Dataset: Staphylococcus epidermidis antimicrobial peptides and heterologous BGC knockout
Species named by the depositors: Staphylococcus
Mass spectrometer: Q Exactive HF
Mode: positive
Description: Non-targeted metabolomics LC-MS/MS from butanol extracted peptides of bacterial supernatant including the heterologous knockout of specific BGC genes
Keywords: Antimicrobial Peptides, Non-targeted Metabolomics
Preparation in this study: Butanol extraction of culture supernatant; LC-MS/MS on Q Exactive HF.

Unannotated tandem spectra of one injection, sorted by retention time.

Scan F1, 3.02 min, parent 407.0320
    (213.9621 44)
    (231.9724 44)
    (303.3380 49)
    (324.9804 54)
    (342.9899 999)
    (350.9978 44)
    (352.9880 76)
    (360.9998 714)
    (364.9871 60)
    (366.0059 211)

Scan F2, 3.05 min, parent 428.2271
    (55.0772 38)
    (84.9862 50)
    (118.0049 55)
    (219.1089 148)
    (268.9489 43)
    (297.1624 43)
    (298.1632 112)
    (303.3116 43)
    (303.3517 38)
    (428.2251 999)

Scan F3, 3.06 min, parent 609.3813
    (98.0992 53)
    (219.1111 249)
    (221.1462 58)
    (276.3437 52)
    (331.7899 58)
    (350.9989 103)
    (394.1017 62)
    (609.3822 999)

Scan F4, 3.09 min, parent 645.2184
    (92.9095 67)
    (219.0938 180)
    (219.1169 95)
    (303.3263 56)
    (350.9978 999)
    (362.9517 53)
    (497.8097 59)
    (527.1149 238)
    (609.1972 72)
    (618.8223 55)

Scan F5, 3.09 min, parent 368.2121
    (59.0499 50)
    (146.0601 63)
    (181.1699 201)
    (188.0707 45)
    (204.1749 42)
    (217.0037 174)
    (303.3208 51)
    (344.9911 276)
    (363.0010 470)
    (368.2130 999)

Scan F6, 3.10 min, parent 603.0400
    (62.0657 18)
    (67.0030 41)
    (277.9847 23)
    (303.3386 27)
    (350.9988 189)
    (603.0403 999)

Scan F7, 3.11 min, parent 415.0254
    (192.0868 55)
    (253.8589 51)
    (279.0366 145)
    (290.0808 58)
    (303.3295 114)
    (348.8130 57)
    (350.9979 999)
    (392.0227 72)
    (408.6784 62)
    (415.0250 175)

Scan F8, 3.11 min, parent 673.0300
    (113.1321 52)
    (303.3313 76)
    (327.0171 149)
    (345.0282 999)
    (363.0390 202)
    (493.2378 51)

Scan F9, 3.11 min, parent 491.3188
    (181.1453 49)
    (219.0928 138)
    (219.1179 81)
    (303.3146 54)
    (303.7653 45)
    (447.2927 109)
    (491.3211 999)

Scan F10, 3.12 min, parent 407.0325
    (324.9807 66)
    (342.9901 999)
    (361.0002 797)
    (366.0056 195)

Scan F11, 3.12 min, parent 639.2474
    (229.0745 177)
    (241.1108 67)
    (247.0858 83)
    (251.0959 84)
    (255.0924 60)
    (269.1057 341)
    (333.1737 290)
    (351.1832 318)
    (369.1951 999)
    (387.2051 369)

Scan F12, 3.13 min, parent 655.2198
    (229.0528 130)
    (245.0466 508)
    (257.0837 101)
    (267.0678 999)
    (271.0597 111)
    (285.0790 425)
    (342.9894 129)
    (349.1466 548)
    (360.9991 97)
    (367.1561 270)

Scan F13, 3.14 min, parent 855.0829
    (104.0202 51)
    (303.3271 70)
    (488.5160 55)
    (506.8189 56)
    (586.0417 64)
    (618.0260 416)
    (855.0850 999)

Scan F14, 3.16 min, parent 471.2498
    (50.0354 49)
    (174.1839 52)
    (217.1246 398)
    (303.3207 98)
    (341.1864 146)
    (453.0970 62)
    (453.2398 81)
    (471.2498 999)

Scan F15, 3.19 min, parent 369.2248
    (217.0025 86)
    (229.0753 73)
    (269.1055 120)
    (327.0811 47)
    (333.1722 78)
    (345.0315 33)
    (345.9946 30)
    (351.1801 104)
    (364.0010 81)
    (369.2275 999)

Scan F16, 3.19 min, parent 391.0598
    (218.1857 83)
    (218.2107 60)
    (303.3195 49)
    (309.0066 57)
    (327.0183 119)
    (345.0281 999)
    (363.0385 237)

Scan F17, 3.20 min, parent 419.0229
    (148.0213 644)
    (164.0163 560)
    (172.0217 445)
    (189.0481 424)
    (190.0317 294)
    (219.9985 356)
    (263.0031 219)
    (286.9805 380)
    (298.9811 999)
    (303.3239 257)

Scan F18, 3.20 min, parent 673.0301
    (219.0708 91)
    (309.0091 49)
    (327.0169 125)
    (345.0281 999)
    (363.0377 247)
    (368.0431 41)

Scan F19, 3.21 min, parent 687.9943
    (217.8195 160)
    (217.8459 81)
    (303.3422 56)
    (341.9830 49)
    (342.9904 278)
    (355.9628 87)
    (361.0016 257)
    (377.9587 999)
    (383.9933 327)
    (402.0048 113)

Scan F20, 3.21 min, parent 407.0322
    (217.9862 42)
    (324.9767 61)
    (342.9899 999)
    (352.9868 45)
    (361.0005 735)
    (366.0059 214)

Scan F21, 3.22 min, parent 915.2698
    (350.9977 999)
    (487.0899 195)
    (527.1191 313)
    (591.1825 51)
    (603.0422 384)
    (609.1923 131)
    (627.2034 55)

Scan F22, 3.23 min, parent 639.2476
    (229.0750 190)
    (241.1110 52)
    (247.0850 56)
    (251.0960 68)
    (269.1060 318)
    (287.1151 67)
    (333.1739 201)
    (351.1846 284)
    (369.1945 999)
    (387.2057 237)

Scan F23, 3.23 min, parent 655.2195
    (229.0521 158)
    (245.0472 547)
    (257.0832 90)
    (267.0678 999)
    (271.0625 84)
    (285.0782 455)
    (342.9901 83)
    (349.1461 419)
    (361.0006 69)
    (367.1562 273)

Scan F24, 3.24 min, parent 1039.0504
    (303.3218 86)
    (327.0189 128)
    (345.0278 999)
    (363.0377 250)
    (369.0300 43)

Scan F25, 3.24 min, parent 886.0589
    (66.0013 53)
    (113.0339 46)
    (155.0121 47)
    (219.0973 159)
    (292.0343 210)
    (303.3191 52)
    (594.0242 978)
    (616.0062 999)
    (617.0156 56)

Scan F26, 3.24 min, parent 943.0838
    (303.3335 65)
    (309.0095 60)
    (327.0191 80)
    (345.0282 999)
    (363.0384 270)
    (368.0443 47)
    (579.0579 101)

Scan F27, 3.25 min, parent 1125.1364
    (142.0443 56)
    (219.0969 194)
    (303.3166 56)
    (521.6910 58)
    (618.0295 461)
    (855.0808 999)

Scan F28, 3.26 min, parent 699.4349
    (229.0743 151)
    (241.1110 57)
    (247.0840 54)
    (251.0952 47)
    (269.1062 203)
    (333.1732 140)
    (350.9981 155)
    (351.1843 202)
    (369.1949 999)
    (387.2053 200)

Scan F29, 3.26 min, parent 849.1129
    (168.1439 43)
    (169.9469 46)
    (219.0885 184)
    (327.0172 115)
    (345.0283 999)
    (362.9908 47)
    (363.0401 199)
    (445.3148 55)
    (579.0599 193)

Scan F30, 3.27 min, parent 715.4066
    (229.0518 134)
    (245.0464 605)
    (257.0829 95)
    (267.0677 999)
    (285.0782 439)
    (345.0284 179)
    (349.1454 324)
    (367.1574 301)
    (385.1648 83)
    (603.0461 208)

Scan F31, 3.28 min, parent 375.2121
    (116.9668 55)
    (219.0989 99)
    (241.0562 104)
    (253.0558 178)
    (261.0609 67)
    (279.0723 101)
    (329.0494 210)
    (347.0620 78)
    (352.0013 209)
    (375.2136 999)

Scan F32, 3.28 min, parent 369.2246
    (229.0746 277)
    (241.1108 102)
    (247.0847 136)
    (251.0953 103)
    (269.1060 516)
    (287.1161 88)
    (327.0774 127)
    (333.1739 323)
    (351.1830 437)
    (369.2231 999)

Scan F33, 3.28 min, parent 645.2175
    (217.2049 279)
    (255.0647 58)
    (303.3345 69)
    (350.9985 999)
    (414.0715 43)
    (487.0850 61)
    (527.1191 346)
    (577.8259 41)
    (609.1961 92)

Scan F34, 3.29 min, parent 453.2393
    (127.9566 52)
    (136.1355 51)
    (139.0840 62)
    (299.1037 79)
    (303.3360 70)
    (323.1751 113)
    (435.2329 63)
    (453.2458 999)

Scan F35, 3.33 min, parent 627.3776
    (219.0951 188)
    (229.0752 89)
    (247.0865 79)
    (269.1055 292)
    (315.1459 104)
    (333.1725 169)
    (350.9984 199)
    (351.1835 238)
    (369.1949 999)
    (387.2059 227)

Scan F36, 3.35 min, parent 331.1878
    (88.0096 44)
    (160.8067 43)
    (303.3383 130)
    (331.1843 999)

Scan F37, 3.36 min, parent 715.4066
    (229.0523 132)
    (245.0471 476)
    (255.0668 41)
    (257.0832 74)
    (267.0677 999)
    (285.0782 421)
    (349.1458 325)
    (367.1567 258)
    (385.1643 122)

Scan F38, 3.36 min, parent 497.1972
    (163.1485 47)
    (242.1534 68)
    (256.1703 159)
    (285.2082 76)
    (303.3190 53)
    (419.1655 75)
    (425.1042 100)
    (453.1347 113)
    (467.1511 136)
    (497.1955 999)

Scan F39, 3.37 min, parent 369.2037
    (213.0800 154)
    (229.0749 344)
    (241.1115 203)
    (247.0852 154)
    (251.0956 179)
    (259.1209 114)
    (269.1059 999)
    (287.1156 175)
    (333.1731 581)
    (351.1833 720)

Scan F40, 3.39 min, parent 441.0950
    (219.0878 116)
    (219.1097 106)
    (303.3224 66)
    (339.0284 334)
    (367.1997 51)
    (441.0954 999)

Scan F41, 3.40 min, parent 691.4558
    (57.0339 55)
    (244.1548 41)
    (303.3271 82)
    (353.2298 999)
    (354.2336 53)
    (361.2152 187)
    (369.4140 43)
    (408.7527 42)
    (439.4655 48)

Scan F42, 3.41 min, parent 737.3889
    (237.1500 49)
    (252.0296 48)
    (267.0290 168)
    (289.0496 999)
    (303.3403 83)
    (353.2297 271)
    (389.1393 150)
    (407.1485 122)
    (473.7578 49)
    (729.1339 51)

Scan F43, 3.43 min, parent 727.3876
    (160.9411 67)
    (217.8024 364)
    (275.0355 113)
    (303.3464 65)
    (317.2082 85)
    (326.2412 69)
    (375.2116 999)
    (397.1487 229)
    (415.1557 124)
    (630.0098 72)

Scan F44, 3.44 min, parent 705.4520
    (219.0863 110)
    (253.0551 130)
    (267.0711 43)
    (275.0744 50)
    (319.0598 45)
    (357.1510 54)
    (371.1368 47)
    (375.1646 91)
    (375.2116 999)
    (389.1430 74)

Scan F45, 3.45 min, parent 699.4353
    (229.0746 250)
    (247.0861 86)
    (269.1055 40)
    (333.1738 121)
    (351.1845 119)
    (369.1949 999)
    (387.2057 73)

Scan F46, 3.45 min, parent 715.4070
    (218.0540 310)
    (245.0469 999)
    (267.0677 335)
    (273.0420 82)
    (275.0566 88)
    (285.0782 147)
    (303.3470 84)
    (349.1460 574)
    (367.1559 508)
    (385.1676 381)

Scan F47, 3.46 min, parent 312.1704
    (86.0970 136)
    (130.0653 314)
    (143.0732 114)
    (144.0808 828)
    (154.0654 233)
    (171.0919 231)
    (182.0602 999)
    (199.0864 280)
    (267.1483 137)
    (312.1690 516)

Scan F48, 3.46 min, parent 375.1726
    (116.9672 38)
    (217.0806 44)
    (227.1619 42)
    (241.0541 62)
    (253.0549 225)
    (267.0710 50)
    (311.1066 66)
    (339.1025 97)
    (357.1116 63)
    (375.1699 999)

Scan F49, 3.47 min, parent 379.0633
    (187.9779 67)
    (219.0867 107)
    (219.1117 107)
    (257.0262 879)
    (268.3081 60)
    (285.0217 999)
    (303.3183 81)
    (379.0635 690)

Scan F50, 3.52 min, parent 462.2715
    (136.0619 999)
    (193.1224 125)
    (303.3394 67)
    (462.2709 190)

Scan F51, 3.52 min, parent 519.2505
    (55.0775 39)
    (108.9850 45)
    (139.0854 43)
    (225.2846 48)
    (303.3355 165)
    (374.3524 52)
    (389.1860 67)
    (447.2918 310)
    (468.2588 43)
    (519.2479 999)

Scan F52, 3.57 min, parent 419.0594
    (178.0316 199)
    (179.0398 249)
    (206.0623 277)
    (207.0709 524)
    (262.0456 103)
    (303.3395 134)
    (312.9935 106)
    (341.0291 331)
    (359.0378 90)
    (419.0594 999)

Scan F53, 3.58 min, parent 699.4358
    (217.1581 260)
    (217.1844 99)
    (255.0887 67)
    (257.1069 71)
    (269.1050 203)
    (303.3398 62)
    (333.1722 84)
    (351.1840 176)
    (369.1945 999)
    (387.2061 303)

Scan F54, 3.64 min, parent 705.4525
    (257.0651 50)
    (275.0765 162)
    (293.0864 211)
    (303.3317 54)
    (353.2299 80)
    (357.1533 42)
    (375.1638 186)
    (375.2114 999)
    (433.1848 124)
    (451.1953 98)

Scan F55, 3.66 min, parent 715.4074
    (229.0518 159)
    (245.0476 58)
    (255.0681 53)
    (257.0829 209)
    (267.0676 999)
    (275.0602 59)
    (285.0779 524)
    (349.1461 248)
    (367.1559 299)
    (385.1678 468)

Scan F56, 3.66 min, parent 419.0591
    (164.0163 275)
    (165.0242 75)
    (178.0320 184)
    (179.0400 197)
    (206.0637 211)
    (207.0714 556)
    (219.0284 97)
    (312.9973 99)
    (341.0282 184)
    (419.0592 999)

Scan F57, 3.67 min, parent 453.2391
    (105.9595 34)
    (171.0561 209)
    (281.0936 49)
    (299.1035 152)
    (301.1185 199)
    (323.1782 104)
    (418.0971 34)
    (435.2270 42)
    (453.2411 999)

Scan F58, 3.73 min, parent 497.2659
    (58.8941 55)
    (71.9998 50)
    (171.0563 292)
    (225.1927 51)
    (281.0921 85)
    (299.1043 332)
    (301.1198 296)
    (303.3378 73)
    (367.2031 73)
    (497.2649 999)

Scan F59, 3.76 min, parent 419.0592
    (165.0243 134)
    (178.0319 166)
    (190.0687 142)
    (206.0636 366)
    (207.0711 999)
    (214.0679 105)
    (329.0264 102)
    (341.0272 419)
    (359.0384 107)
    (419.0591 939)

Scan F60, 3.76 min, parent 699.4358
    (216.9859 156)
    (241.1112 68)
    (259.1224 66)
    (269.1054 191)
    (351.1842 195)
    (369.1948 999)
    (387.2054 425)
